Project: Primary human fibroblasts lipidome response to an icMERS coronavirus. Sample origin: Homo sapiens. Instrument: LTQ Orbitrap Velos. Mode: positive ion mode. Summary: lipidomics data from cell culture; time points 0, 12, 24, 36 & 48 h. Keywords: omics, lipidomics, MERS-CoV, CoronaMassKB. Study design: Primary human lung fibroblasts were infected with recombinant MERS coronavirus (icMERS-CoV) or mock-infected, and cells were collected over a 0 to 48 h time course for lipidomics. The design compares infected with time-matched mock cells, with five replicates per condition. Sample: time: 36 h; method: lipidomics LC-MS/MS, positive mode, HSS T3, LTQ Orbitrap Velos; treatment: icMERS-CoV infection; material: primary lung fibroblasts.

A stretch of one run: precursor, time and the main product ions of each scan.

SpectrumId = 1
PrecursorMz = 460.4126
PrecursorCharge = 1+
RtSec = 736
| mass/charge | Relative [%] |
| :--- | :--- |
| 140.085 | 8 |
| 197.134 | 2 |
| 199.105 | 2 |
| 227.122 | 2 |
| 235.239 | 2 |
| 299.037 | 2 |
| 321.287 | 32 |
| 322.380 | 3 |
| 347.431 | 8 |
| 348.304 | 100 |
| 349.325 | 10 |
| 360.243 | 7 |
| 375.351 | 2 |
| 397.116 | 3 |
| 404.408 | 3 |
| 425.332 | 2 |
| 442.520 | 4 |
| 443.342 | 6 |

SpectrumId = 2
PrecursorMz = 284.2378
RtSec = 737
| mass/charge | Relative [%] |
| :--- | :--- |
| 140.095 | 7 |
| 156.194 | 4 |
| 163.118 | 5 |
| 181.155 | 5 |
| 196.217 | 7 |
| 215.096 | 5 |
| 220.131 | 4 |
| 223.284 | 9 |
| 225.196 | 10 |
| 226.120 | 6 |
| 228.129 | 15 |
| 238.286 | 11 |
| 242.299 | 15 |
| 248.273 | 16 |
| 252.241 | 16 |
| 266.205 | 100 |
| 267.183 | 46 |
| 267.907 | 5 |

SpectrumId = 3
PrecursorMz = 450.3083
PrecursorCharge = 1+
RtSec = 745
| mass/charge | Relative [%] |
| :--- | :--- |
| 155.177 | 4 |
| 273.150 | 5 |
| 309.358 | 6 |
| 355.871 | 4 |
| 365.143 | 6 |
| 367.082 | 5 |
| 377.403 | 11 |
| 387.379 | 6 |
| 390.422 | 9 |
| 391.441 | 7 |
| 392.273 | 100 |
| 394.181 | 13 |
| 405.258 | 9 |
| 415.350 | 7 |
| 422.422 | 5 |
| 432.461 | 50 |
| 433.270 | 20 |
| 441.337 | 6 |

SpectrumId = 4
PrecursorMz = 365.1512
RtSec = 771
| mass/charge | Relative [%] |
| :--- | :--- |
| 137.067 | 7 |
| 165.108 | 11 |
| 205.188 | 5 |
| 247.177 | 8 |
| 249.120 | 8 |
| 261.180 | 6 |
| 262.128 | 12 |
| 291.128 | 9 |
| 292.236 | 5 |
| 293.198 | 6 |
| 307.384 | 31 |
| 309.319 | 5 |
| 319.371 | 10 |
| 320.309 | 11 |
| 329.267 | 11 |
| 333.234 | 5 |
| 347.412 | 100 |
| 348.303 | 20 |

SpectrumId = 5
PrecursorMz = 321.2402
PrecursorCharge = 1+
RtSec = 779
| mass/charge | Relative [%] |
| :--- | :--- |
| 119.029 | 29 |
| 138.984 | 16 |
| 151.139 | 6 |
| 156.101 | 6 |
| 203.080 | 47 |
| 209.195 | 7 |
| 219.183 | 6 |
| 233.154 | 10 |
| 235.147 | 16 |
| 243.092 | 33 |
| 247.176 | 6 |
| 261.150 | 6 |
| 263.263 | 14 |
| 265.259 | 8 |
| 275.314 | 13 |
| 285.314 | 14 |
| 303.224 | 100 |
| 304.265 | 9 |

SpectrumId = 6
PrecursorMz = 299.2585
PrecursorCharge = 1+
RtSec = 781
| mass/charge | Relative [%] |
| :--- | :--- |
| 135.092 | 11 |
| 141.088 | 6 |
| 149.112 | 6 |
| 199.138 | 45 |
| 207.164 | 5 |
| 215.197 | 17 |
| 221.249 | 11 |
| 225.111 | 6 |
| 229.139 | 7 |
| 239.177 | 23 |
| 243.220 | 14 |
| 253.240 | 7 |
| 256.249 | 7 |
| 267.272 | 8 |
| 269.218 | 7 |
| 271.242 | 15 |
| 281.288 | 100 |
| 282.144 | 10 |

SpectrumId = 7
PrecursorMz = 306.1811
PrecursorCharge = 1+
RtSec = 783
| mass/charge | Relative [%] |
| :--- | :--- |
| 123.120 | 12 |
| 159.129 | 20 |
| 165.203 | 23 |
| 183.821 | 34 |
| 185.146 | 12 |
| 191.145 | 10 |
| 219.133 | 17 |
| 222.160 | 21 |
| 223.118 | 66 |
| 225.270 | 13 |
| 243.260 | 20 |
| 247.076 | 11 |
| 248.241 | 10 |
| 249.260 | 15 |
| 265.059 | 29 |
| 270.825 | 17 |
| 288.325 | 100 |
| 289.308 | 18 |

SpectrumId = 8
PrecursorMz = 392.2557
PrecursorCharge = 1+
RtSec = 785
| mass/charge | Relative [%] |
| :--- | :--- |
| 97.983 | 2 |
| 207.111 | 2 |
| 272.249 | 2 |
| 290.184 | 3 |
| 306.181 | 14 |
| 307.184 | 53 |
| 308.188 | 100 |
| 309.170 | 2 |
| 312.908 | 2 |
| 330.209 | 2 |
| 364.247 | 2 |
| 374.244 | 23 |

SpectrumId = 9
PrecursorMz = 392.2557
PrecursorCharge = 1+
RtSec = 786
| mass/charge | Relative [%] |
| :--- | :--- |
| 289.177 | 2 |
| 290.181 | 3 |
| 306.185 | 5 |
| 307.189 | 19 |
| 308.193 | 25 |
| 309.154 | 1 |
| 374.271 | 100 |
| 375.086 | 1 |

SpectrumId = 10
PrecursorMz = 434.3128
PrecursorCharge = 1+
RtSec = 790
| mass/charge | Relative [%] |
| :--- | :--- |
| 279.276 | 15 |
| 288.251 | 13 |
| 321.172 | 18 |
| 321.961 | 14 |
| 323.077 | 51 |
| 324.951 | 20 |
| 350.185 | 12 |
| 360.357 | 14 |
| 371.385 | 17 |
| 374.118 | 14 |
| 375.804 | 19 |
| 376.454 | 28 |
| 389.156 | 31 |
| 391.421 | 14 |
| 402.409 | 26 |
| 416.357 | 100 |
| 417.361 | 62 |
| 425.854 | 57 |

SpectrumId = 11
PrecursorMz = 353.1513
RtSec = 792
| mass/charge | Relative [%] |
| :--- | :--- |
| 100.111 | 9 |
| 148.903 | 9 |
| 156.001 | 74 |
| 195.133 | 8 |
| 203.128 | 7 |
| 209.071 | 9 |
| 271.293 | 9 |
| 279.153 | 13 |
| 283.305 | 7 |
| 291.262 | 10 |
| 294.179 | 9 |
| 295.155 | 23 |
| 297.093 | 16 |
| 307.304 | 9 |
| 317.368 | 19 |
| 325.339 | 8 |
| 335.251 | 100 |
| 336.370 | 33 |

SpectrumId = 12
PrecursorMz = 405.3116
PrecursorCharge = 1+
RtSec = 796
| mass/charge | Relative [%] |
| :--- | :--- |
| 138.030 | 2 |
| 151.042 | 3 |
| 155.104 | 7 |
| 169.101 | 35 |
| 170.085 | 100 |
| 171.145 | 2 |
| 187.141 | 3 |
| 219.180 | 1 |
| 247.231 | 2 |
| 279.157 | 2 |
| 292.252 | 6 |
| 330.352 | 2 |
| 345.094 | 2 |
| 348.307 | 3 |
| 359.359 | 1 |
| 386.449 | 1 |
| 387.344 | 13 |
| 388.429 | 2 |

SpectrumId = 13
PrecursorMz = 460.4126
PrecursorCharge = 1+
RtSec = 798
| mass/charge | Relative [%] |
| :--- | :--- |
| 140.114 | 7 |
| 207.055 | 3 |
| 321.339 | 29 |
| 343.226 | 2 |
| 347.346 | 5 |
| 348.328 | 100 |
| 349.389 | 8 |
| 397.460 | 2 |
| 400.298 | 2 |
| 401.329 | 4 |
| 403.273 | 2 |
| 404.268 | 14 |
| 414.287 | 3 |
| 415.411 | 3 |
| 435.879 | 2 |
| 442.249 | 12 |
| 443.381 | 10 |
| 449.105 | 2 |

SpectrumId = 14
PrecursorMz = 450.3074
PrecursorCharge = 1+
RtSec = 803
| mass/charge | Relative [%] |
| :--- | :--- |
| 128.954 | 26 |
| 130.056 | 14 |
| 138.047 | 14 |
| 170.142 | 29 |
| 264.765 | 14 |
| 274.078 | 17 |
| 303.163 | 16 |
| 308.196 | 71 |
| 309.238 | 18 |
| 374.242 | 30 |
| 391.221 | 26 |
| 392.254 | 100 |

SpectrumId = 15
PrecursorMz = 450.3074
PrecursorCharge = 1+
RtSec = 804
| mass/charge | Relative [%] |
| :--- | :--- |
| 129.026 | 2 |
| 217.183 | 2 |
| 309.243 | 8 |
| 315.123 | 2 |
| 319.319 | 2 |
| 365.192 | 3 |
| 377.245 | 2 |
| 387.024 | 3 |
| 390.170 | 2 |
| 391.348 | 11 |
| 392.262 | 100 |
| 393.133 | 2 |
| 394.195 | 10 |
| 432.294 | 18 |
| 433.363 | 10 |
| 437.467 | 2 |
| 438.781 | 2 |
| 444.419 | 2 |

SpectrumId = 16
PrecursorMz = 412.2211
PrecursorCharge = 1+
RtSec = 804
| mass/charge | Relative [%] |
| :--- | :--- |
| 257.090 | 4 |
| 271.092 | 1 |
| 298.081 | 1 |
| 313.152 | 19 |
| 328.164 | 2 |
| 355.151 | 100 |
| 356.158 | 76 |
| 369.215 | 4 |
| 412.221 | 71 |

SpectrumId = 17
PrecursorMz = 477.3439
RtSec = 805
| mass/charge | Relative [%] |
| :--- | :--- |
| 102.128 | 100 |
| 128.953 | 11 |
| 161.982 | 6 |
| 204.819 | 5 |
| 224.171 | 6 |
| 236.062 | 4 |
| 300.287 | 5 |

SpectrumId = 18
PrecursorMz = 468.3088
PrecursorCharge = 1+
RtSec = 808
| mass/charge | Relative [%] |
| :--- | :--- |
| 184.033 | 100 |
| 184.938 | 2 |
| 199.094 | 2 |
| 217.266 | 1 |
| 235.157 | 7 |
| 297.346 | 1 |
| 327.322 | 1 |
| 383.199 | 20 |
| 401.150 | 9 |
| 409.311 | 1 |
| 423.509 | 9 |
| 424.450 | 1 |
| 430.930 | 1 |
| 433.406 | 3 |
| 450.377 | 85 |
| 451.365 | 21 |
| 452.052 | 2 |

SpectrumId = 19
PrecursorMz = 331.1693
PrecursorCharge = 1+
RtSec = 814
| mass/charge | Relative [%] |
| :--- | :--- |
| 149.098 | 12 |
| 191.149 | 12 |
| 207.210 | 16 |
| 217.193 | 14 |
| 235.242 | 12 |
| 253.102 | 39 |
| 255.057 | 19 |
| 261.186 | 15 |
| 272.206 | 12 |
| 273.154 | 8 |
| 274.098 | 9 |
| 275.201 | 83 |
| 285.223 | 12 |
| 289.143 | 14 |
| 295.219 | 66 |
| 303.352 | 21 |
| 313.232 | 100 |
| 314.240 | 16 |

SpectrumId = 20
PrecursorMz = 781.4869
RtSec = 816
| mass/charge | Relative [%] |
| :--- | :--- |
| 305.106 | 10 |
| 346.856 | 7 |
| 390.345 | 100 |
| 433.339 | 7 |
| 578.686 | 12 |
| 602.436 | 9 |
| 628.289 | 8 |
| 677.425 | 10 |
| 718.269 | 10 |
| 722.055 | 10 |
| 722.717 | 21 |
| 723.486 | 13 |
| 725.503 | 7 |
| 737.991 | 10 |
| 760.227 | 15 |
| 762.677 | 8 |
| 763.472 | 8 |
| 764.610 | 12 |

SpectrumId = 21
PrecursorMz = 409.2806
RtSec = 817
| mass/charge | Relative [%] |
| :--- | :--- |
| 149.048 | 8 |
| 156.943 | 6 |
| 269.247 | 10 |
| 307.065 | 8 |
| 321.346 | 8 |
| 335.298 | 8 |
| 349.185 | 29 |
| 351.261 | 8 |
| 353.340 | 9 |
| 363.174 | 16 |
| 364.423 | 6 |
| 365.073 | 11 |
| 366.144 | 8 |
| 367.090 | 7 |
| 373.261 | 13 |
| 377.207 | 11 |
| 391.253 | 100 |
| 392.234 | 21 |

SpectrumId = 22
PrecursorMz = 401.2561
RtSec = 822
| mass/charge | Relative [%] |
| :--- | :--- |
| 98.984 | 9 |
| 101.096 | 11 |
| 102.100 | 6 |
| 122.879 | 4 |
| 143.011 | 16 |
| 144.013 | 5 |
| 145.015 | 12 |
| 199.073 | 100 |
| 200.077 | 68 |
| 201.078 | 75 |
| 281.874 | 5 |
| 300.165 | 19 |
| 301.167 | 41 |
| 319.266 | 5 |
| 383.376 | 5 |
| 395.162 | 4 |

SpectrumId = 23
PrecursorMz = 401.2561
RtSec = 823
| mass/charge | Relative [%] |
| :--- | :--- |
| 199.074 | 10 |
| 200.022 | 7 |
| 200.999 | 10 |
| 299.141 | 22 |
| 300.163 | 50 |
| 301.152 | 100 |
| 383.425 | 2 |

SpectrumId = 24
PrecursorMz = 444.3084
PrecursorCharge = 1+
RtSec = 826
| mass/charge | Relative [%] |
| :--- | :--- |
| 145.075 | 6 |
| 146.068 | 9 |
| 239.172 | 3 |
| 257.251 | 4 |
| 300.146 | 8 |
| 315.235 | 3 |
| 323.295 | 4 |
| 324.184 | 6 |
| 325.380 | 5 |
| 343.371 | 5 |
| 356.383 | 5 |
| 359.329 | 7 |
| 381.406 | 7 |
| 384.388 | 11 |
| 399.362 | 82 |
| 426.321 | 27 |
| 427.409 | 100 |
| 429.148 | 6 |

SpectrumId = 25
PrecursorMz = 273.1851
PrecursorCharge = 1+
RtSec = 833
| mass/charge | Relative [%] |
| :--- | :--- |
| 104.999 | 2 |
| 109.103 | 3 |
| 149.106 | 14 |
| 173.202 | 3 |
| 187.076 | 5 |
| 189.244 | 5 |
| 199.104 | 7 |
| 213.148 | 4 |
| 217.171 | 31 |
| 227.210 | 8 |
| 231.236 | 4 |
| 237.282 | 3 |
| 241.305 | 4 |
| 245.265 | 7 |
| 255.222 | 100 |
| 256.229 | 6 |
| 256.835 | 2 |
| 259.256 | 3 |

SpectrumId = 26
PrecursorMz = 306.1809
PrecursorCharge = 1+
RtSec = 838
| mass/charge | Relative [%] |
| :--- | :--- |
| 125.125 | 10 |
| 151.022 | 8 |
| 177.149 | 6 |
| 183.086 | 55 |
| 184.158 | 74 |
| 215.200 | 6 |
| 222.173 | 40 |
| 223.142 | 100 |
| 232.238 | 6 |
| 233.146 | 12 |
| 250.271 | 11 |
| 260.141 | 9 |
| 261.187 | 34 |
| 264.253 | 5 |
| 278.284 | 9 |
| 287.218 | 14 |
| 288.211 | 60 |
| 289.266 | 23 |

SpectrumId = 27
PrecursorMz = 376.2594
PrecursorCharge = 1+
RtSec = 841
| mass/charge | Relative [%] |
| :--- | :--- |
| 221.108 | 4 |
| 244.006 | 3 |
| 251.173 | 2 |
| 271.246 | 2 |
| 292.304 | 2 |
| 293.180 | 11 |
| 302.295 | 8 |
| 303.248 | 3 |
| 317.316 | 4 |
| 318.257 | 5 |
| 320.250 | 2 |
| 321.235 | 3 |
| 330.314 | 4 |
| 331.777 | 9 |
| 341.336 | 6 |
| 357.363 | 3 |
| 358.309 | 100 |
| 359.341 | 12 |

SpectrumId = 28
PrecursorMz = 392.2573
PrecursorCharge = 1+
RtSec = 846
| mass/charge | Relative [%] |
| :--- | :--- |
| 216.061 | 3 |
| 250.723 | 3 |
| 306.181 | 16 |
| 307.185 | 55 |
| 308.187 | 100 |
| 325.792 | 3 |
| 366.896 | 3 |
| 374.244 | 19 |

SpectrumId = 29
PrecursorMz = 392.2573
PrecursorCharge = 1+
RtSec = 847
| mass/charge | Relative [%] |
| :--- | :--- |
| 289.191 | 3 |
| 290.217 | 4 |
| 306.208 | 9 |
| 307.233 | 29 |
| 308.222 | 31 |
| 309.172 | 2 |
| 363.342 | 2 |
| 374.317 | 100 |

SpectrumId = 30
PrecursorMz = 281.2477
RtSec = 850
| mass/charge | Relative [%] |
| :--- | :--- |
| 95.085 | 72 |
| 97.101 | 34 |
| 105.033 | 30 |
| 107.086 | 21 |
| 109.101 | 89 |
| 111.117 | 26 |
| 121.101 | 35 |
| 123.117 | 67 |
| 135.117 | 27 |
| 149.132 | 37 |
| 163.149 | 21 |
| 175.148 | 22 |
| 197.081 | 21 |
| 223.206 | 60 |
| 239.237 | 58 |
| 245.228 | 33 |
| 263.237 | 45 |
| 281.246 | 100 |

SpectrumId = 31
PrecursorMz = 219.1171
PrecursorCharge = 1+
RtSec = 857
| mass/charge | Relative [%] |
| :--- | :--- |
| 83.067 | 9 |
| 91.020 | 100 |
| 92.938 | 3 |
| 121.120 | 8 |
| 123.130 | 5 |
| 134.913 | 9 |
| 137.084 | 5 |
| 141.062 | 53 |
| 149.135 | 28 |
| 156.915 | 8 |
| 158.906 | 12 |
| 160.160 | 3 |
| 165.167 | 5 |
| 177.154 | 13 |
| 177.927 | 11 |
| 189.239 | 2 |
| 201.146 | 49 |
| 202.061 | 9 |

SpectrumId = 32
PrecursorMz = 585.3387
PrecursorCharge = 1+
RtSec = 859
| mass/charge | Relative [%] |
| :--- | :--- |
| 159.074 | 4 |
| 176.115 | 2 |
| 216.100 | 71 |
| 242.172 | 2 |
| 255.201 | 2 |
| 298.094 | 11 |
| 324.246 | 3 |
| 331.243 | 3 |
| 371.252 | 100 |
| 372.376 | 2 |
| 397.323 | 2 |
| 416.341 | 2 |
| 453.328 | 4 |
| 525.381 | 2 |
| 538.481 | 8 |
| 559.352 | 1 |
| 567.342 | 5 |
| 568.461 | 5 |

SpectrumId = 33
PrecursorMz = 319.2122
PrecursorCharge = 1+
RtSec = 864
| mass/charge | Relative [%] |
| :--- | :--- |
| 135.059 | 3 |
| 137.019 | 16 |
| 149.064 | 5 |
| 151.098 | 4 |
| 161.154 | 3 |
| 165.076 | 4 |
| 169.136 | 3 |
| 179.142 | 10 |
| 197.140 | 50 |
| 207.003 | 31 |
| 235.203 | 3 |
| 261.271 | 5 |
| 262.194 | 4 |
| 263.101 | 100 |
| 273.210 | 4 |
| 283.220 | 4 |
| 291.248 | 4 |
| 301.198 | 38 |

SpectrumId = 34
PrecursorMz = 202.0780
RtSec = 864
| mass/charge | Relative [%] |
| :--- | :--- |
| 142.159 | 6 |
| 202.078 | 100 |

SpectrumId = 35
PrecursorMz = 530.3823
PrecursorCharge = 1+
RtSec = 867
| mass/charge | Relative [%] |
| :--- | :--- |
| 124.961 | 14 |
| 132.032 | 100 |
| 138.937 | 16 |
| 291.301 | 15 |
| 387.174 | 16 |
| 389.349 | 37 |
| 411.098 | 14 |
| 413.286 | 26 |
| 437.882 | 37 |
| 443.410 | 29 |
| 445.084 | 43 |
| 470.138 | 21 |
| 472.407 | 36 |
| 485.682 | 62 |
| 495.193 | 15 |
| 512.480 | 45 |
| 513.232 | 40 |
| 521.906 | 27 |

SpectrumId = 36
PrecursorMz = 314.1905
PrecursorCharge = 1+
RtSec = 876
| mass/charge | Relative [%] |
| :--- | :--- |
| 105.046 | 2 |
| 106.065 | 1 |
| 149.157 | 1 |
| 165.165 | 5 |
| 191.196 | 1 |
| 194.098 | 2 |
| 213.162 | 1 |
| 219.118 | 16 |
| 239.252 | 1 |
| 253.226 | 2 |
| 269.084 | 2 |
| 272.134 | 1 |
| 273.110 | 3 |
| 278.220 | 2 |
| 279.303 | 2 |
| 296.323 | 49 |
| 297.230 | 100 |
| 298.183 | 6 |

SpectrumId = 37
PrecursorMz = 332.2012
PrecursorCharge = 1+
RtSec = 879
| mass/charge | Relative [%] |
| :--- | :--- |
| 110.945 | 13 |
| 113.011 | 10 |
| 137.103 | 9 |
| 210.177 | 9 |
| 219.229 | 31 |
| 236.242 | 8 |
| 251.219 | 7 |
| 255.124 | 9 |
| 257.194 | 10 |
| 271.312 | 10 |
| 272.267 | 29 |
| 274.268 | 13 |
| 287.315 | 32 |
| 288.306 | 11 |
| 297.283 | 22 |
| 300.363 | 9 |
| 314.321 | 100 |
| 315.307 | 70 |

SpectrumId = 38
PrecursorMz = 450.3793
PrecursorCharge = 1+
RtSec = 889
| mass/charge | Relative [%] |
| :--- | :--- |
| 145.017 | 16 |
| 217.198 | 3 |
| 289.248 | 18 |
| 361.305 | 6 |
| 405.385 | 1 |
| 431.695 | 2 |
| 432.735 | 12 |
| 433.430 | 100 |
| 434.243 | 1 |

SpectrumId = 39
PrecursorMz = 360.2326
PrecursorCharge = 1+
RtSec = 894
| mass/charge | Relative [%] |
| :--- | :--- |
| 95.084 | 57 |
| 122.039 | 25 |
| 254.127 | 78 |
| 269.138 | 27 |
| 274.076 | 27 |
| 279.284 | 25 |
| 286.227 | 59 |
| 297.229 | 48 |
| 300.111 | 44 |
| 302.250 | 49 |
| 304.145 | 47 |
| 314.360 | 33 |
| 315.331 | 34 |
| 324.219 | 59 |
| 332.234 | 34 |
| 342.321 | 100 |
| 343.342 | 91 |
| 344.286 | 26 |

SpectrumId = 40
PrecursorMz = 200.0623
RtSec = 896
| mass/charge | Relative [%] |
| :--- | :--- |
| 199.055 | 3 |
| 199.112 | 1 |
| 199.989 | 1 |
| 200.006 | 1 |
| 200.014 | 1 |
| 200.022 | 1 |
| 200.031 | 1 |
| 200.062 | 100 |
| 200.091 | 1 |
| 200.100 | 1 |
| 200.108 | 1 |
| 200.126 | 1 |
| 200.161 | 1 |
| 200.202 | 6 |
| 200.237 | 2 |

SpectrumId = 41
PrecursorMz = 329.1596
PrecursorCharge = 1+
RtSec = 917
| mass/charge | Relative [%] |
| :--- | :--- |
| 98.984 | 92 |
| 129.018 | 5 |
| 149.059 | 10 |
| 155.984 | 5 |
| 174.992 | 15 |
| 176.989 | 7 |
| 187.112 | 23 |
| 209.096 | 52 |
| 226.885 | 17 |
| 229.202 | 6 |
| 244.995 | 5 |
| 245.117 | 13 |
| 255.123 | 5 |
| 268.263 | 100 |
| 269.190 | 11 |
| 273.145 | 7 |
| 311.199 | 7 |
| 319.079 | 5 |

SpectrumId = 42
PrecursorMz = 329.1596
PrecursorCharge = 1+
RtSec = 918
| mass/charge | Relative [%] |
| :--- | :--- |
| 157.177 | 5 |
| 175.073 | 7 |
| 187.160 | 5 |
| 209.082 | 18 |
| 213.077 | 25 |
| 217.149 | 10 |
| 229.213 | 3 |
| 245.157 | 10 |
| 251.072 | 16 |
| 252.988 | 31 |
| 255.191 | 4 |
| 259.151 | 7 |
| 268.333 | 24 |
| 269.137 | 35 |
| 271.172 | 4 |
| 273.062 | 100 |
| 311.337 | 36 |
| 312.203 | 5 |

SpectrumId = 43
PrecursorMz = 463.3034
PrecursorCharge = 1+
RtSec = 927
| mass/charge | Relative [%] |
| :--- | :--- |
| 92.992 | 9 |
| 104.029 | 8 |
| 123.943 | 8 |
| 141.131 | 8 |
| 164.920 | 12 |
| 196.147 | 9 |
| 226.225 | 8 |
| 252.949 | 8 |
| 301.874 | 8 |
| 303.181 | 39 |
| 345.293 | 9 |
| 375.251 | 20 |
| 376.259 | 15 |
| 388.338 | 8 |
| 458.021 | 8 |
| 463.302 | 100 |

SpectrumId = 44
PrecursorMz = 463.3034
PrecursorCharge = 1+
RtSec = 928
| mass/charge | Relative [%] |
| :--- | :--- |
| 193.084 | 4 |
| 341.189 | 5 |
| 370.776 | 5 |
| 374.010 | 4 |
| 376.318 | 11 |
| 377.967 | 4 |
| 383.358 | 8 |
| 403.279 | 15 |
| 405.299 | 100 |
| 407.334 | 4 |
| 417.388 | 5 |
| 418.441 | 4 |
| 427.428 | 8 |
| 444.703 | 10 |
| 445.547 | 35 |
| 446.262 | 48 |
| 454.849 | 65 |
| 455.455 | 19 |

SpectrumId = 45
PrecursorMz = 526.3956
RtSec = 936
| mass/charge | Relative [%] |
| :--- | :--- |
| 227.213 | 18 |
| 385.359 | 79 |
| 386.133 | 1 |
| 481.441 | 1 |
| 507.764 | 2 |
| 508.454 | 18 |
| 509.456 | 100 |
| 510.239 | 1 |

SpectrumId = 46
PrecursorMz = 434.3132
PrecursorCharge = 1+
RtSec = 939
| mass/charge | Relative [%] |
| :--- | :--- |
| 105.057 | 25 |
| 105.993 | 11 |
| 259.239 | 8 |
| 309.151 | 7 |
| 310.224 | 32 |
| 322.165 | 8 |
| 324.997 | 8 |
| 348.962 | 10 |
| 371.038 | 7 |
| 374.419 | 10 |
| 375.294 | 8 |
| 376.371 | 22 |
| 389.295 | 23 |
| 391.407 | 19 |
| 399.279 | 7 |
| 416.297 | 100 |
| 417.268 | 42 |
| 425.449 | 7 |

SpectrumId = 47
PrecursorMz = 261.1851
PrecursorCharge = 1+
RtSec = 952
| mass/charge | Relative [%] |
| :--- | :--- |
| 107.080 | 8 |
| 119.026 | 4 |
| 135.065 | 14 |
| 139.151 | 7 |
| 149.182 | 35 |
| 161.101 | 3 |
| 163.158 | 32 |
| 175.155 | 30 |
| 177.076 | 100 |
| 191.238 | 28 |
| 203.252 | 10 |
| 205.163 | 14 |
| 215.233 | 4 |
| 217.205 | 6 |
| 219.275 | 3 |
| 225.197 | 4 |
| 243.200 | 83 |
| 244.259 | 5 |

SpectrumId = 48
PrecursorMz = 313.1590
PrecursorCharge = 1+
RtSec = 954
| mass/charge | Relative [%] |
| :--- | :--- |
| 90.970 | 18 |
| 149.019 | 4 |
| 191.087 | 2 |
| 193.131 | 3 |
| 201.136 | 2 |
| 207.120 | 2 |
| 217.047 | 69 |
| 235.065 | 22 |
| 239.183 | 2 |
| 253.268 | 5 |
| 257.143 | 15 |
| 267.290 | 2 |
| 271.076 | 3 |
| 281.304 | 3 |
| 284.329 | 3 |
| 294.308 | 4 |
| 295.133 | 100 |
| 296.039 | 2 |

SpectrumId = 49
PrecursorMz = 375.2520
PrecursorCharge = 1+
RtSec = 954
| mass/charge | Relative [%] |
| :--- | :--- |
| 190.111 | 2 |
| 207.137 | 2 |
| 208.122 | 1 |
| 217.098 | 1 |
| 234.124 | 1 |
| 255.233 | 3 |
| 259.144 | 5 |
| 274.168 | 8 |
| 291.194 | 100 |
| 292.179 | 2 |
| 317.174 | 2 |
| 317.224 | 1 |
| 318.181 | 7 |
| 332.234 | 2 |
| 375.252 | 96 |

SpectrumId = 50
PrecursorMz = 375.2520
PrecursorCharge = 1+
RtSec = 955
| mass/charge | Relative [%] |
| :--- | :--- |
| 217.175 | 4 |
| 232.117 | 4 |
| 259.194 | 32 |
| 274.144 | 73 |
| 275.228 | 6 |
| 290.250 | 4 |
| 291.190 | 100 |
| 292.264 | 11 |
| 293.204 | 3 |
| 301.244 | 4 |
| 317.303 | 19 |
| 318.279 | 25 |
| 330.332 | 3 |
| 331.321 | 5 |
| 333.273 | 3 |
| 357.303 | 18 |
| 358.305 | 6 |
| 367.089 | 3 |

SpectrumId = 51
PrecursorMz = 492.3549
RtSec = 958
| mass/charge | Relative [%] |
| :--- | :--- |
| 137.093 | 3 |
| 138.062 | 5 |
| 329.273 | 5 |
| 342.756 | 5 |
| 363.428 | 9 |
| 380.323 | 7 |
| 392.392 | 5 |
| 405.341 | 100 |
| 407.238 | 4 |
| 433.030 | 8 |
| 434.470 | 4 |
| 447.329 | 16 |
| 448.255 | 4 |
| 449.254 | 4 |
| 470.468 | 4 |
| 474.479 | 25 |
| 475.319 | 23 |
| 484.251 | 40 |

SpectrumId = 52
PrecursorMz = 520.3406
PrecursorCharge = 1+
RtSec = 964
| mass/charge | Relative [%] |
| :--- | :--- |
| 124.958 | 1 |
| 183.996 | 100 |
| 184.789 | 2 |
| 435.176 | 1 |
| 457.411 | 2 |
| 460.409 | 1 |
| 470.092 | 2 |
| 475.469 | 1 |
| 476.402 | 1 |
| 502.390 | 95 |
| 503.432 | 13 |
| 512.005 | 8 |

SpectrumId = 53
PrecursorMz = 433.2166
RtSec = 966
| mass/charge | Relative [%] |
| :--- | :--- |
| 92.002 | 1 |
| 98.984 | 24 |
| 105.033 | 24 |
| 115.054 | 7 |
| 128.954 | 3 |
| 132.943 | 1 |
| 133.086 | 5 |
| 149.061 | 3 |
| 153.993 | 2 |
| 173.899 | 2 |
| 186.938 | 2 |
| 193.101 | 100 |
| 199.064 | 1 |
| 208.953 | 3 |
| 210.950 | 5 |
| 256.182 | 1 |
| 415.326 | 2 |
| 428.367 | 2 |

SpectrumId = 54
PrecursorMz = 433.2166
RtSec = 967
| mass/charge | Relative [%] |
| :--- | :--- |
| 104.974 | 30 |
| 193.078 | 5 |
| 208.945 | 3 |
| 275.206 | 5 |
| 309.334 | 30 |
| 313.196 | 7 |
| 320.932 | 10 |
| 323.051 | 8 |
| 345.187 | 4 |
| 349.346 | 5 |
| 370.713 | 3 |
| 373.379 | 6 |
| 375.206 | 7 |
| 377.270 | 3 |
| 415.199 | 100 |
| 416.419 | 17 |
| 424.793 | 65 |
| 425.452 | 10 |

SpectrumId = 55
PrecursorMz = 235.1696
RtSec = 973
| mass/charge | Relative [%] |
| :--- | :--- |
| 97.005 | 16 |
| 105.042 | 10 |
| 109.031 | 9 |
| 113.117 | 11 |
| 118.003 | 66 |
| 123.071 | 11 |
| 133.053 | 8 |
| 137.130 | 18 |
| 151.116 | 25 |
| 165.183 | 29 |
| 167.164 | 10 |
| 175.166 | 10 |
| 177.171 | 14 |
| 179.127 | 51 |
| 193.228 | 11 |
| 203.141 | 11 |
| 217.108 | 100 |
| 218.045 | 8 |

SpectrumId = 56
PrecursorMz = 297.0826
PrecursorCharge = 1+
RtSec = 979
| mass/charge | Relative [%] |
| :--- | :--- |
| 109.094 | 4 |
| 123.088 | 3 |
| 137.149 | 5 |
| 141.154 | 5 |
| 151.180 | 5 |
| 165.175 | 4 |
| 167.199 | 4 |
| 181.194 | 7 |
| 195.180 | 2 |
| 205.206 | 6 |
| 219.170 | 63 |
| 223.210 | 3 |
| 233.229 | 5 |
| 241.234 | 3 |
| 251.254 | 3 |
| 261.254 | 13 |
| 279.233 | 96 |
| 281.084 | 100 |

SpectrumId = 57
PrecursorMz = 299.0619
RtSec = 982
| mass/charge | Relative [%] |
| :--- | :--- |
| 137.163 | 8 |
| 171.188 | 6 |
| 183.219 | 11 |
| 185.123 | 10 |
| 197.129 | 7 |
| 199.118 | 11 |
| 239.160 | 11 |
| 243.119 | 8 |
| 245.270 | 12 |
| 253.234 | 20 |
| 255.126 | 7 |
| 257.260 | 10 |
| 263.258 | 62 |
| 264.245 | 7 |
| 271.282 | 22 |
| 281.257 | 100 |
| 282.262 | 32 |
| 283.070 | 46 |

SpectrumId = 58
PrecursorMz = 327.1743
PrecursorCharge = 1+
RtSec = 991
| mass/charge | Relative [%] |
| :--- | :--- |
| 70.037 | 7 |
| 99.111 | 5 |
| 105.045 | 6 |
| 169.081 | 77 |
| 175.014 | 5 |
| 205.075 | 16 |
| 207.034 | 100 |
| 214.194 | 8 |
| 221.157 | 7 |
| 223.167 | 6 |
| 225.176 | 7 |
| 231.231 | 6 |
| 249.218 | 9 |
| 250.998 | 43 |
| 267.207 | 11 |
| 269.194 | 4 |
| 295.278 | 4 |
| 309.171 | 61 |

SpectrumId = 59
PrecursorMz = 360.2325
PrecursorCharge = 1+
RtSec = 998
| mass/charge | Relative [%] |
| :--- | :--- |
| 208.139 | 14 |
| 223.208 | 25 |
| 234.016 | 28 |
| 238.193 | 17 |
| 256.148 | 17 |
| 258.206 | 15 |
| 290.269 | 17 |
| 302.364 | 25 |
| 303.160 | 31 |
| 315.218 | 100 |
| 318.247 | 16 |
| 325.222 | 24 |
| 328.318 | 16 |
| 332.282 | 36 |
| 341.305 | 14 |
| 342.209 | 71 |
| 343.326 | 76 |
| 349.322 | 16 |

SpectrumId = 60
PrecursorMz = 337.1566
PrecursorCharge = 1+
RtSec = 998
| mass/charge | Relative [%] |
| :--- | :--- |
| 105.033 | 1 |
| 109.101 | 3 |
| 123.117 | 2 |
| 135.080 | 2 |
| 149.060 | 2 |
| 187.115 | 1 |
| 192.939 | 1 |
| 218.098 | 1 |
| 226.158 | 1 |
| 230.744 | 1 |
| 239.208 | 1 |
| 319.262 | 3 |
| 337.156 | 100 |

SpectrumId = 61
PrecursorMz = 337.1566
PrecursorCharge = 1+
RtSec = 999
| mass/charge | Relative [%] |
| :--- | :--- |
| 109.094 | 5 |
| 149.184 | 3 |
| 193.070 | 3 |
| 215.170 | 3 |
| 219.248 | 3 |
| 239.127 | 3 |
| 245.254 | 5 |
| 251.312 | 4 |
| 261.858 | 3 |
| 265.259 | 3 |
| 277.164 | 9 |
| 279.186 | 10 |
| 281.214 | 11 |
| 291.114 | 7 |
| 295.275 | 5 |
| 301.374 | 16 |
| 319.257 | 100 |
| 320.255 | 4 |

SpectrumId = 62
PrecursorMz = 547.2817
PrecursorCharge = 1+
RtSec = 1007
| mass/charge | Relative [%] |
| :--- | :--- |
| 128.872 | 2 |
| 128.954 | 2 |
| 133.086 | 11 |
| 165.091 | 5 |
| 167.980 | 22 |
| 181.887 | 2 |
| 184.073 | 8 |
| 247.205 | 4 |
| 291.231 | 4 |
| 292.235 | 9 |
| 349.258 | 15 |
| 383.750 | 2 |
| 393.313 | 3 |
| 435.316 | 6 |
| 461.383 | 29 |
| 485.203 | 11 |
| 486.207 | 100 |
| 504.210 | 3 |

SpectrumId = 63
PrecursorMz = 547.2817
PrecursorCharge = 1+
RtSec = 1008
| mass/charge | Relative [%] |
| :--- | :--- |
| 309.225 | 2 |
| 340.305 | 2 |
| 349.323 | 12 |
| 435.401 | 14 |
| 443.365 | 2 |
| 459.227 | 3 |
| 460.493 | 2 |
| 461.439 | 34 |
| 473.270 | 3 |
| 485.288 | 11 |
| 486.272 | 78 |
| 487.269 | 8 |
| 489.538 | 2 |
| 499.584 | 2 |
| 505.365 | 4 |
| 529.343 | 18 |
| 530.443 | 100 |
| 537.487 | 2 |

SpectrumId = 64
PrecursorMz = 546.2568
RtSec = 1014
| mass/charge | Relative [%] |
| :--- | :--- |
| 167.928 | 2 |
| 184.093 | 1 |
| 403.419 | 3 |
| 441.346 | 1 |
| 459.401 | 1 |
| 485.279 | 100 |
| 486.238 | 7 |
| 527.496 | 3 |
| 528.474 | 13 |
| 529.443 | 78 |
| 530.098 | 2 |

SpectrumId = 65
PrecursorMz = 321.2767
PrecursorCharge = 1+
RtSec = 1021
| mass/charge | Relative [%] |
| :--- | :--- |
| 122.888 | 10 |
| 138.980 | 5 |
| 149.060 | 11 |
| 151.115 | 10 |
| 165.193 | 7 |
| 177.115 | 6 |
| 183.232 | 6 |
| 209.091 | 39 |
| 210.108 | 8 |
| 219.269 | 7 |
| 237.196 | 6 |
| 245.266 | 8 |
| 261.084 | 9 |
| 263.248 | 15 |
| 265.238 | 15 |
| 285.314 | 14 |
| 303.203 | 100 |
| 304.209 | 12 |

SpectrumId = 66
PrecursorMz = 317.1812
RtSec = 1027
| mass/charge | Relative [%] |
| :--- | :--- |
| 117.022 | 77 |
| 118.006 | 100 |
| 119.032 | 24 |
| 121.151 | 2 |
| 149.022 | 2 |
| 193.228 | 7 |
| 194.105 | 10 |
| 195.082 | 11 |
| 196.188 | 4 |
| 197.125 | 2 |
| 233.163 | 2 |
| 247.234 | 2 |
| 261.280 | 3 |
| 271.300 | 3 |
| 275.178 | 2 |
| 289.251 | 2 |
| 299.191 | 23 |
| 300.229 | 4 |

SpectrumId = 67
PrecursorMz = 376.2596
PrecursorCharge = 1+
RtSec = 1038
| mass/charge | Relative [%] |
| :--- | :--- |
| 163.087 | 8 |
| 209.101 | 22 |
| 237.090 | 8 |
| 292.170 | 16 |
| 293.253 | 32 |
| 294.221 | 13 |
| 313.285 | 12 |
| 316.372 | 9 |
| 319.062 | 14 |
| 320.237 | 8 |
| 331.321 | 12 |
| 332.214 | 11 |
| 333.065 | 8 |
| 341.210 | 13 |
| 346.231 | 10 |
| 358.298 | 100 |
| 359.169 | 58 |
| 368.220 | 8 |

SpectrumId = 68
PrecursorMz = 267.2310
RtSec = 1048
| mass/charge | Relative [%] |
| :--- | :--- |
| 113.115 | 6 |
| 123.123 | 10 |
| 137.076 | 9 |
| 141.132 | 5 |
| 151.086 | 10 |
| 155.113 | 7 |
| 165.115 | 10 |
| 183.223 | 7 |
| 191.219 | 14 |
| 193.230 | 6 |
| 205.246 | 5 |
| 211.182 | 13 |
| 223.237 | 13 |
| 231.217 | 36 |
| 235.200 | 13 |
| 237.287 | 6 |
| 239.228 | 8 |
| 249.235 | 100 |

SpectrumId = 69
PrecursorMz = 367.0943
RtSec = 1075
| mass/charge | Relative [%] |
| :--- | :--- |
| 109.115 | 6 |
| 140.068 | 7 |
| 160.057 | 7 |
| 191.200 | 5 |
| 195.107 | 9 |
| 237.191 | 11 |
| 241.073 | 14 |
| 245.156 | 12 |
| 307.255 | 14 |
| 309.022 | 54 |
| 311.235 | 12 |
| 313.362 | 5 |
| 325.343 | 9 |
| 331.371 | 11 |
| 339.262 | 7 |
| 340.181 | 19 |
| 348.341 | 10 |
| 349.310 | 100 |

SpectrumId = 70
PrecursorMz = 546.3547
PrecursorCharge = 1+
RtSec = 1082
| mass/charge | Relative [%] |
| :--- | :--- |
| 124.926 | 3 |
| 183.994 | 100 |
| 291.182 | 3 |
| 403.453 | 3 |
| 411.410 | 3 |
| 441.390 | 7 |
| 444.325 | 3 |
| 484.988 | 5 |
| 485.840 | 2 |
| 486.567 | 3 |
| 490.404 | 4 |
| 501.451 | 9 |
| 502.232 | 3 |
| 510.586 | 2 |
| 515.606 | 4 |
| 528.414 | 98 |
| 529.419 | 65 |
| 538.006 | 3 |

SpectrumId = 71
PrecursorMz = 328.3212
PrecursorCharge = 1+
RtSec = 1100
| mass/charge | Relative [%] |
| :--- | :--- |
| 103.996 | 10 |
| 174.978 | 9 |
| 206.118 | 8 |
| 209.113 | 22 |
| 216.063 | 8 |
| 223.196 | 9 |
| 244.118 | 8 |
| 250.978 | 33 |
| 252.158 | 15 |
| 252.981 | 40 |
| 265.305 | 11 |
| 268.189 | 11 |
| 272.222 | 11 |
| 282.956 | 16 |
| 294.228 | 10 |
| 301.110 | 11 |
| 310.332 | 100 |
| 311.281 | 85 |

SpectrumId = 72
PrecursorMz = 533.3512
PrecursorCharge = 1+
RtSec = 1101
| mass/charge | Relative [%] |
| :--- | :--- |
| 211.184 | 18 |
| 313.272 | 32 |
| 349.102 | 22 |
| 413.240 | 36 |
| 419.400 | 23 |
| 421.459 | 26 |
| 441.470 | 19 |
| 455.427 | 22 |
| 459.506 | 18 |
| 470.296 | 30 |
| 473.337 | 51 |
| 475.381 | 77 |
| 488.468 | 21 |
| 489.548 | 39 |
| 491.358 | 20 |
| 515.577 | 100 |
| 524.962 | 66 |
| 525.571 | 48 |

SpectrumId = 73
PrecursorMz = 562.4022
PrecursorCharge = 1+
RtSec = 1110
| mass/charge | Relative [%] |
| :--- | :--- |
| 320.285 | 22 |
| 351.371 | 22 |
| 365.407 | 58 |
| 412.877 | 31 |
| 436.295 | 27 |
| 451.435 | 27 |
| 475.397 | 32 |
| 485.501 | 48 |
| 502.562 | 47 |
| 504.543 | 38 |
| 517.559 | 27 |
| 520.415 | 23 |
| 527.489 | 47 |
| 543.588 | 35 |
| 544.604 | 100 |
| 545.550 | 62 |
| 547.031 | 88 |
| 553.974 | 27 |

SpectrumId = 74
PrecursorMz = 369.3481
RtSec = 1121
| mass/charge | Relative [%] |
| :--- | :--- |
| 106.086 | 100 |
| 107.089 | 14 |
| 128.952 | 6 |
| 140.154 | 6 |
| 149.060 | 17 |
| 164.929 | 7 |
| 169.120 | 11 |
| 257.099 | 31 |
| 269.172 | 15 |
| 279.047 | 8 |
| 281.217 | 6 |
| 308.266 | 13 |
| 313.162 | 50 |
| 327.078 | 36 |
| 351.305 | 11 |
